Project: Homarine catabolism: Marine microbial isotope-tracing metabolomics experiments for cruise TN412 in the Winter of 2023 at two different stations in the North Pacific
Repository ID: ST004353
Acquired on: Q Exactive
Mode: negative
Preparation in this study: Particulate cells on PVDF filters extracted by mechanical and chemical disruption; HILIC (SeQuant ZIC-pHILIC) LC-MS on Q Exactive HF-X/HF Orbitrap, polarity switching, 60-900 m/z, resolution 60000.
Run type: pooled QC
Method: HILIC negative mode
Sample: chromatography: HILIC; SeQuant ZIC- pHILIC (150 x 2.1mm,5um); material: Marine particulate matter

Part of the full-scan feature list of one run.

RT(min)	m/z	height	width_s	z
11.25	329.483	6.6e4	10	-
11.25	328.484	5.7e4	7	-
11.25	63.991	5.7e4	21	-
11.25	303.980	4.8e4	9	-
11.25	330.482	4.7e4	8	-
11.25	356.983	4.0e4	13	-
11.25	172.007	3.4e4	41	-
11.25	355.985	3.4e4	12	-
11.25	199.970	3.4e4	11	-
11.25	409.987	2.9e4	9	-
11.25	694.668	2.6e4	25	-
11.25	305.977	2.3e4	13	-
11.25	460.993	2.1e4	10	-
11.25	500.323	2.0e4	10	-
11.25	461.992	1.9e4	5	-
11.25	228.866	1.9e4	10	-
11.25	498.325	1.8e4	9	-
11.25	436.488	1.8e4	8	-
11.25	595.499	1.6e4	10	-
11.25	119.034	1.4e4	7	-
11.25	466.983	1.3e4	5	-
11.26	74.939	2.8e5	18	-
11.26	89.969	1.8e5	15	-
11.26	197.973	1.3e5	13	-
11.26	179.056	6.6e4	10	-
11.26	112.998	5.6e4	35	-
11.26	106.922	4.8e4	13	-
11.26	354.986	4.0e4	11	-
11.26	62.984	3.9e4	23	-
11.26	286.107	3.7e4	12	-
11.26	327.486	3.4e4	12	-
11.26	696.000	3.2e4	9	-
11.26	91.966	3.2e4	15	-
11.26	246.982	3.1e4	8	-
11.26	208.902	2.7e4	13	-
11.26	839.004	2.5e4	9	-
11.26	596.497	2.4e4	13	1
11.26	837.342	2.4e4	12	-
11.26	110.916	1.6e4	14	-
11.26	543.493	1.1e4	6	-
11.28	87.971	2.7e5	13	-
11.28	123.948	7.0e4	12	-
11.28	108.919	4.6e4	13	-
11.28	407.989	3.7e4	8	-
11.28	98.973	3.6e4	42	-
11.28	144.991	2.4e4	22	-
11.28	357.982	2.3e4	12	-
11.28	277.093	1.6e4	10	-
11.28	641.000	1.6e4	5	-
11.28	332.479	1.4e4	9	-
11.29	462.990	4.7e4	7	-
11.29	250.977	3.9e4	12	-
11.29	464.987	3.3e4	15	-
11.29	299.986	2.7e4	12	-
11.29	489.491	2.6e4	10	-
11.29	127.942	2.3e4	10	-
11.29	499.657	1.8e4	6	-
11.29	252.973	1.4e4	12	-
11.31	88.003	2.9e5	15	-
11.31	126.903	3.0e4	43	-
11.31	236.114	2.9e4	10	-
11.31	836.674	2.6e4	6	-
11.31	839.337	2.4e4	9	-
11.31	838.672	2.1e4	15	-
11.31	140.918	1.8e4	7	-
11.31	488.493	1.8e4	9	-
11.32	838.007	6.2e4	11	-
11.32	288.877	5.8e4	47	-
11.32	695.334	3.2e4	12	-
11.32	840.005	3.0e4	10	-
11.32	103.003	3.0e4	15	-
11.32	185.010	2.6e4	29	-
11.32	84.990	1.7e4	21	-
11.34	194.804	2.2e4	19	-
11.34	186.003	1.6e4	29	-
11.36	196.801	1.5e4	18	-
11.36	82.953	1.2e4	8	-
11.37	117.018	1.2e5	25	-
11.37	348.889	3.0e4	6	-
11.39	148.863	1.4e5	4	-
11.39	108.901	4.7e4	5	-
11.40	118.050	2.0e5	5	-
11.40	150.886	1.7e5	4	-
11.40	132.886	1.7e5	4	-
11.40	152.883	1.6e5	4	-
11.40	128.998	1.4e5	4	-
11.40	330.920	1.1e5	3	-
11.40	217.030	1.0e5	6	-
11.40	169.098	7.1e4	6	-
11.40	174.077	6.5e4	6	-
11.40	134.035	6.4e4	7	-
11.40	179.093	5.6e4	3	-
11.40	197.808	4.9e4	5	-
11.40	162.842	4.9e4	4	-
11.40	110.898	4.6e4	4	-
11.40	232.925	3.5e4	7	-
11.40	99.969	2.9e4	30	-
11.40	136.862	2.3e4	5	-
11.40	152.046	2.2e4	9	-
11.42	78.918	2.8e5	22	-
11.42	115.075	2.7e5	109	-
11.42	92.024	2.0e5	7	-
11.42	145.051	1.9e5	8	-
11.42	136.891	1.7e5	7	-
11.42	210.932	1.7e5	5	-
11.42	155.910	1.6e5	3	-
11.42	136.051	1.5e5	7	-
11.42	121.051	1.4e5	5	-
11.42	157.908	1.3e5	3	-
11.42	126.903	1.3e5	4	-
11.42	82.040	1.1e5	6	-
11.42	119.946	1.0e5	6	-
11.42	107.024	8.4e4	11	-
11.42	135.894	7.7e4	6	-
11.42	186.078	7.6e4	7	-
11.42	124.051	7.6e4	8	-
11.42	175.062	7.5e4	9	-
11.42	147.067	7.3e4	6	-
11.42	128.900	6.6e4	6	-
11.42	65.997	6.3e4	9	-
11.42	110.035	6.2e4	15	-
11.42	286.912	5.8e4	6	-
11.42	144.056	5.5e4	7	-
11.42	111.019	5.4e4	10	-
11.42	108.019	5.3e4	13	-
11.42	138.874	5.0e4	4	-
11.42	172.062	4.9e4	6	-
11.42	74.024	4.7e4	32	-
11.42	108.936	4.6e4	12	-
11.42	187.062	4.6e4	17	-
11.42	116.024	4.5e4	8	-
11.42	99.019	4.2e4	6	-
11.42	136.877	4.2e4	4	-
11.42	138.066	4.1e4	12	-
11.42	235.083	4.0e4	8	-
11.42	96.008	3.9e4	13	-
11.42	84.019	3.1e4	7	-
11.42	195.810	2.3e4	8	-
11.43	91.029	2.2e5	9	-
11.43	74.961	1.3e5	6	-
11.43	237.124	1.1e5	46	-
11.43	76.958	5.3e4	13	-
11.43	121.943	3.6e4	7	-
11.43	211.278	3.2e4	8	-
11.43	198.023	2.8e4	13	-
11.43	228.070	2.7e4	14	-
11.43	142.916	2.6e4	10	-
11.45	85.028	1.4e5	12	-
11.45	66.009	1.0e5	8	-
11.45	61.027	6.6e4	9	-
11.45	93.008	5.4e4	16	-
11.45	149.046	5.1e4	17	-
11.45	177.078	4.8e4	13	-
11.45	125.035	3.8e4	6	-
11.45	137.035	3.8e4	15	-
11.45	174.909	3.4e4	9	-
11.45	190.073	3.3e4	7	-
11.45	97.040	3.0e4	13	-
11.45	114.019	2.8e4	16	-
11.45	238.885	2.7e4	5	-
11.45	216.089	2.6e4	7	-
11.45	157.086	2.2e4	6	-
11.46	182.923	4.4e4	14	-
11.46	140.933	4.3e4	6	-
11.46	171.138	4.2e4	83	-
11.46	280.874	3.7e4	8	-
11.46	224.013	3.6e4	9	-
11.46	99.044	2.1e4	7	-
11.48	180.926	1.0e5	11	-
11.48	256.236	4.6e4	76	-
11.48	286.891	3.8e4	7	-
11.48	168.049	3.6e4	5	-
11.49	61.001	2.2e5	4	-
11.49	61.027	6.3e4	20	-
11.49	272.019	4.7e4	15	-
11.51	243.099	7.9e4	8	-
11.51	246.898	6.6e4	12	-
11.51	61.037	3.8e4	8	-
11.51	244.906	3.4e4	7	-
11.53	91.021	1.9e5	17	-
11.53	115.039	1.4e5	13	-
11.53	123.901	5.6e4	42	-
11.53	334.897	4.3e4	11	-
11.53	312.012	4.1e4	10	-
11.53	180.958	3.5e4	11	-
11.53	346.872	3.5e4	7	-
11.53	328.880	3.4e4	13	-
11.53	143.071	3.2e4	13	-
11.53	140.965	2.7e4	4	-
11.54	262.908	7.0e4	12	-
11.54	129.055	5.9e4	17	-
11.54	284.268	3.7e4	29	-
11.56	283.629	3.7e4	14	-
11.56	93.017	3.3e4	5	-
11.57	101.060	1.5e5	52	-
11.57	131.035	1.4e5	13	-
11.57	61.036	7.2e4	151	-
11.57	121.040	5.3e4	15	-
11.57	113.023	4.1e4	20	-
11.57	160.051	4.1e4	14	-
11.57	135.044	2.7e4	6	-
11.59	141.001	9.6e4	47	-
11.59	114.935	4.0e4	6	-
11.60	87.044	2.2e5	109	-
11.60	195.051	9.2e4	6	-
11.60	235.121	5.1e4	14	-
11.62	255.233	2.2e5	220	-
11.62	129.091	8.5e4	39	-
11.62	171.006	8.4e4	10	-
11.62	146.965	6.7e4	13	-
11.62	167.057	5.3e4	30	-
11.63	95.975	2.3e5	17	-
11.63	318.096	6.9e4	10	-
11.63	206.046	5.1e4	33	-
11.63	226.947	4.2e4	27	-
11.63	212.876	3.7e4	33	-
11.63	211.278	3.6e4	13	-
11.63	94.992	3.4e4	17	-
11.65	150.937	4.9e4	20	-
11.66	91.021	2.1e5	202	-
11.66	61.001	2.0e5	5	-
11.66	154.061	1.4e5	11	-
11.66	88.039	7.8e4	9	-
11.66	209.934	7.0e4	11	-
11.66	128.034	5.6e4	7	-
11.66	256.915	4.2e4	12	-
11.68	117.091	9.4e4	74	-
11.68	77.968	8.8e4	19	-
11.68	234.921	6.2e4	10	-
11.68	137.035	4.8e4	14	-
11.70	210.931	2.4e5	12	-
11.70	286.912	2.0e5	11	-
11.70	194.906	1.6e5	19	-
11.70	288.909	1.0e5	10	-
11.70	170.996	7.2e4	26	-
11.70	235.953	7.0e4	13	-
11.70	300.905	5.6e4	19	-
11.70	406.903	5.4e4	32	-
11.70	66.008	5.0e4	6	-
11.70	313.931	4.1e4	12	-
11.70	176.929	3.7e4	15	-
11.70	230.917	3.1e4	6	-
11.71	174.954	2.7e5	11	-
11.71	310.902	1.7e5	9	-
11.71	155.946	1.3e5	14	-
11.71	292.892	1.2e5	9	-
11.71	234.932	1.1e5	18	-
11.71	96.984	7.4e4	19	-
11.71	233.924	7.0e4	11	-
11.71	322.886	6.5e4	6	-
11.71	195.939	5.5e4	8	-
11.73	216.921	7.5e4	18	-
11.74	165.040	1.8e5	11	-
11.74	134.972	1.6e5	15	-
11.74	148.051	1.4e5	17	-
11.74	61.998	1.1e5	169	-
11.74	78.966	8.6e4	17	-
11.74	162.067	6.5e4	19	-
11.74	189.077	5.8e4	32	-
11.74	177.078	4.9e4	22	-
11.74	198.078	4.0e4	5	-
11.74	98.951	3.6e4	13	-
11.74	116.962	2.7e4	7	-
11.76	105.045	1.4e5	17	-
11.76	133.051	1.1e5	30	-
11.76	156.954	1.0e5	19	-
11.76	157.051	7.9e4	18	-
11.76	79.956	7.9e4	16	-
11.76	97.040	5.7e4	9	-
11.76	172.062	4.6e4	9	-
11.76	196.936	4.5e4	7	-
11.76	136.936	3.8e4	11	-
11.76	293.891	3.3e4	8	-
11.80	130.027	7.5e4	9	-
11.80	126.002	4.8e4	11	-
11.80	222.926	3.0e4	7	-
11.82	178.036	1.7e5	12	-
11.82	187.061	5.7e4	23	-
11.82	144.975	3.9e4	29	-
11.82	180.925	3.3e4	6	-
11.83	132.056	2.7e5	10	-
11.83	91.029	2.3e5	6	-
11.83	65.013	2.2e5	4	-
11.83	145.051	1.7e5	4	-
11.83	122.035	1.1e5	19	-
11.83	82.029	1.0e5	8	-
11.83	159.067	9.8e4	6	-
11.83	110.035	8.1e4	10	-
11.83	61.027	7.7e4	28	-
11.83	111.055	7.3e4	9	-
11.83	321.050	4.4e4	6	-
11.85	120.056	1.6e5	10	-
11.85	163.062	1.3e5	6	-
11.85	121.051	1.2e5	11	-
11.85	118.040	1.1e5	9	-
11.85	171.067	1.1e5	9	-
11.85	123.055	8.5e4	19	-
11.85	150.066	7.5e4	7	-
11.85	147.067	6.8e4	4	-
11.85	144.056	6.6e4	12	-
11.85	149.046	6.3e4	7	-
11.85	127.025	4.4e4	12	-
11.85	146.072	4.3e4	7	-
11.85	273.990	3.7e4	6	-
11.87	61.003	1.6e5	6	-
11.87	211.037	4.2e4	9	-
11.87	334.897	4.2e4	10	-
11.87	199.170	4.2e4	24	-
11.87	96.959	3.7e4	26	-
11.87	143.034	3.7e4	25	-
11.87	72.008	3.1e4	5	-
11.88	90.009	7.4e4	24	-
11.88	186.078	6.6e4	21	-
11.91	214.080	1.5e5	45	-
11.91	113.023	3.3e4	11	-
11.93	138.032	4.2e4	7	-
11.96	180.958	3.0e4	10	-
11.99	280.104	4.8e4	8	-
11.99	191.056	4.8e4	11	-
11.99	135.970	4.2e4	27	-
11.99	112.998	3.9e4	26	-
11.99	345.012	3.9e4	10	-
12.00	311.036	1.1e5	11	-
12.00	395.019	7.5e4	15	-
12.02	235.121	4.6e4	19	-
12.04	195.051	9.1e4	15	-
12.04	275.100	7.3e4	6	-
12.04	146.058	5.2e4	10	-
12.04	351.029	5.2e4	12	-
12.04	579.116	3.2e4	6	-
12.05	276.102	1.4e5	10	-
12.05	127.050	6.4e4	12	-
12.05	535.152	5.6e4	7	-
12.05	128.034	4.8e4	17	-
12.07	167.043	1.6e5	12	-
12.07	557.134	9.7e4	6	-
12.07	86.024	7.8e4	39	-
12.07	207.036	6.7e4	13	-
12.07	111.055	6.3e4	8	-
12.07	417.001	6.2e4	13	-
12.07	199.170	3.8e4	7	-
12.08	61.002	1.9e5	6	-
12.08	329.047	7.7e4	13	-
12.08	273.009	5.4e4	12	-
12.10	186.078	6.1e4	15	-
12.10	146.072	3.7e4	9	-
12.10	143.071	3.2e4	11	-
12.10	133.040	2.4e4	6	-
12.11	65.013	2.8e5	9	-
12.11	92.024	2.2e5	14	-
12.11	66.009	1.7e5	6	-
12.11	136.051	1.2e5	6	-
12.11	81.045	1.2e5	11	-
12.11	65.997	1.1e5	6	-
12.11	95.024	8.4e4	21	-
12.11	124.051	7.3e4	13	-
12.11	138.066	5.8e4	13	-
12.11	108.019	5.5e4	9	-
12.11	125.035	5.4e4	6	-
12.11	97.040	5.3e4	7	-
12.11	69.008	5.1e4	4	-
12.11	114.019	4.1e4	14	-
12.11	331.115	3.9e4	7	-
12.11	124.041	2.9e4	8	-
12.11	135.056	2.8e4	9	-
12.11	110.043	2.5e4	7	-
12.14	137.035	2.8e4	11	-
12.16	61.017	1.0e5	12	-
12.16	312.012	4.5e4	33	-
12.16	226.944	2.9e4	7	-
12.17	157.011	5.3e4	16	-
12.17	206.046	3.6e4	6	-
12.17	235.121	3.2e4	6	-
12.17	114.934	3.2e4	6	-
12.19	212.876	3.6e4	12	-
12.21	363.091	1.7e5	12	-
12.21	131.045	1.3e5	7	-
12.21	219.051	8.2e4	13	-
12.21	377.086	8.0e4	7	-
12.21	404.105	7.8e4	10	-
12.22	173.045	8.5e4	16	-
12.22	300.905	2.7e4	16	-
12.22	153.027	2.4e4	7	-
12.24	68.013	1.7e5	14	-
12.24	107.043	9.1e4	15	-
12.24	107.024	7.3e4	27	-
12.24	121.040	6.3e4	16	-
12.24	199.170	3.5e4	4	-
12.25	385.073	6.6e4	15	-
12.25	491.038	4.0e4	7	-
12.25	272.019	3.4e4	20	-
12.27	151.039	4.9e4	66	-
12.27	150.937	3.0e4	7	-
12.30	246.930	2.7e4	17	-
12.30	239.140	2.4e4	7	-
12.31	61.006	5.8e4	12	-
12.31	156.954	4.1e4	23	-
12.31	165.040	2.9e4	11	-
12.33	394.851	3.2e4	7	-
12.33	138.941	3.1e4	12	-
